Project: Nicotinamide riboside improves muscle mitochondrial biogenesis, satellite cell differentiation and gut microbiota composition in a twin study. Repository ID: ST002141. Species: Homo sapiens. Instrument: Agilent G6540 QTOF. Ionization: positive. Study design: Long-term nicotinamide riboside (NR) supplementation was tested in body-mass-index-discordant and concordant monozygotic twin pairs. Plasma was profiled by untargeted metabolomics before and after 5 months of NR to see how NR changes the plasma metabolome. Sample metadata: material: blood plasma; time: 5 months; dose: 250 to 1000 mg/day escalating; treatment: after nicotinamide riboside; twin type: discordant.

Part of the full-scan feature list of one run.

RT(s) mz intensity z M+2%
177 470.812 4.2e2 - -
177 157.170 4.0e2 - -
177 410.346 5.4e2 - -
177 156.112 4.9e2 - -
178 158.962 7.8e2 - -
178 272.232 6.5e2 - -
178 585.477 5.6e2 - -
178 365.345 5.3e2 - -
178 62.928 4.2e2 - -
178 153.138 4.1e2 - -
178 234.097 4.8e2 - -
178 528.433 3.3e2 - -
179 359.123 4.5e2 - -
179 344.226 4.4e2 - -
179 197.128 3.8e2 - -
179 141.063 3.6e2 - -
179 586.457 3.5e2 - -
180 92.933 5.8e2 - -
180 310.132 5.7e2 - -
180 237.234 5.3e2 - -
180 208.134 4.9e2 - -
180 119.090 4.4e2 - -
180 141.105 3.7e2 - -
180 210.161 6.5e2 - -
180 174.124 4.4e2 - -
181 224.127 5.0e2 - -
181 150.126 4.9e2 - -
181 432.282 4.3e2 - -
181 283.172 4.2e2 - -
181 266.107 5.8e2 - -
181 440.355 5.0e2 - -
181 394.316 4.1e2 - -
181 453.341 3.6e2 - -
181 572.461 3.6e2 - -
182 167.012 7.1e2 - -
182 142.096 6.9e2 - -
182 193.143 6.5e2 - -
182 103.050 3.8e2 - -
182 346.130 3.6e2 - -
182 225.122 3.3e2 - -
183 378.323 7.4e2 - -
183 300.207 4.5e2 - -
183 542.426 4.0e2 - -
183 266.224 5.5e2 - -
183 150.113 5.2e2 - -
183 138.056 4.7e2 - -
184 213.195 4.3e2 - -
185 347.317 4.3e2 - -
185 265.113 3.7e2 - -
185 338.144 3.7e2 - -
185 388.253 3.4e2 - -
186 125.070 4.4e2 - -
186 210.162 4.3e2 - -
186 214.181 4.0e2 - -
186 498.403 4.0e2 - -
186 234.094 3.9e2 - -
186 363.310 7.2e2 - -
186 229.199 5.4e2 - -
186 383.398 5.2e2 - -
186 74.096 4.8e2 - -
186 258.206 4.4e2 - -
187 208.133 5.1e2 - -
188 262.254 6.8e2 - -
188 688.520 6.1e2 - -
188 222.113 5.1e2 - -
188 131.928 4.6e2 - -
188 665.460 4.5e2 - -
188 472.371 3.9e2 - -
189 672.524 5.8e2 - -
189 365.343 5.7e2 - -
189 369.348 4.3e2 - -
189 266.102 3.7e2 - -
189 351.327 6.7e2 - -
189 162.127 6.1e2 - -
189 383.389 4.3e2 - -
190 408.174 4.0e2 - -
190 115.086 3.8e2 - -
190 466.374 3.8e2 - -
191 422.348 5.6e2 - -
191 344.224 4.5e2 - -
191 234.099 4.0e2 - -
191 537.395 7.5e2 - -
191 316.321 7.1e2 - -
191 359.122 5.8e2 - -
191 250.178 4.7e2 - -
191 167.013 4.2e2 - -
191 334.303 4.0e2 - -
191 659.506 3.8e2 - -
192 340.353 5.8e2 - -
192 257.223 4.8e2 - -
192 319.285 4.7e2 - -
192 746.561 4.4e2 - -
192 516.417 4.3e2 - -
192 407.338 3.7e2 - -
192 352.218 3.4e2 - -
192 171.148 6.4e2 - -
192 172.097 5.4e2 - -
192 601.472 5.3e2 - -
192 74.097 3.9e2 - -
192 218.081 3.5e2 - -
193 156.112 4.3e2 - -
193 349.291 4.1e2 - -
193 279.159 4.0e2 - -
194 300.201 6.7e2 - -
194 213.197 5.4e2 - -
194 127.086 4.7e2 - -
194 300.291 3.6e2 - -
194 470.810 3.5e2 - -
194 128.142 3.5e2 - -
194 125.987 5.8e2 - -
194 208.171 5.0e2 - -
194 364.309 4.0e2 - -
194 170.127 3.7e2 - -
194 183.147 3.7e2 - -
194 392.343 3.6e2 - -
194 352.306 3.4e2 - -
195 285.298 7.7e2 - -
195 538.537 5.4e2 - -
195 150.112 5.2e2 - -
195 484.408 4.0e2 - -
196 171.151 6.2e2 - -
196 147.983 4.7e2 - -
196 528.432 3.8e2 - -
197 243.135 5.7e2 - -
197 383.399 5.3e2 - -
197 105.042 5.0e2 - -
197 344.228 4.9e2 - -
197 372.274 5.3e2 - -
197 347.315 4.7e2 - -
197 410.350 4.2e2 - -
198 294.252 4.1e2 - -
198 210.165 3.8e2 - -
199 234.223 5.9e2 - -
199 365.345 5.4e2 - -
199 454.384 4.0e2 - -
199 708.507 6.3e2 1 -
199 375.098 4.4e2 - -
199 62.929 3.9e2 - -
200 150.127 5.0e2 - -
200 625.313 4.9e2 - -
200 123.055 4.1e2 - -
200 111.092 4.5e2 - -
200 402.099 4.1e2 - -
200 422.302 3.8e2 - -
201 222.112 5.7e2 - -
201 553.368 3.4e2 - -
202 243.206 6.5e2 - -
202 283.172 4.8e2 - -
202 645.498 3.9e2 - -
202 176.142 3.5e2 - -
202 139.050 5.7e2 - -
202 202.180 5.6e2 - -
202 119.089 4.9e2 - -
202 352.317 4.7e2 - -
203 227.209 3.4e2 - -
203 300.203 5.0e2 - -
203 538.537 3.8e2 - -
203 257.224 3.8e2 - -
203 629.497 3.7e2 - -
204 381.339 6.7e2 - -
204 408.331 5.0e2 - -
204 200.093 4.4e2 - -
204 359.124 3.9e2 - -
205 391.342 6.2e2 - -
205 195.149 5.3e2 - -
205 128.118 5.3e2 - -
205 105.041 4.1e2 - -
205 322.282 6.1e2 - -
205 236.940 4.9e2 - -
205 454.376 4.8e2 - -
205 224.127 4.4e2 - -
205 280.239 4.0e2 - -
206 383.387 5.8e2 - -
206 289.292 5.4e2 - -
206 158.963 4.6e2 - -
206 352.215 4.0e2 - -
206 185.165 3.9e2 - -
206 337.318 3.7e2 - -
207 234.097 5.5e2 - -
207 213.141 5.5e2 - -
207 178.158 4.0e2 - -
207 122.054 3.6e2 - -
207 422.349 6.4e2 - -
207 675.675 5.1e2 - -
207 398.375 3.3e2 - -
207 516.419 3.3e2 - -
208 325.200 5.7e2 - -
208 184.934 5.2e2 - -
208 256.176 5.1e2 - -
208 406.332 4.4e2 - -
208 440.354 3.8e2 - -
208 199.183 3.6e2 - -
208 396.333 5.5e2 - -
209 515.413 7.3e2 - -
209 59.060 6.4e2 - -
209 440.384 4.4e2 - -
209 208.135 3.6e2 - -
210 111.091 5.4e2 - -
210 347.315 5.1e2 - -
210 396.358 4.9e2 - -
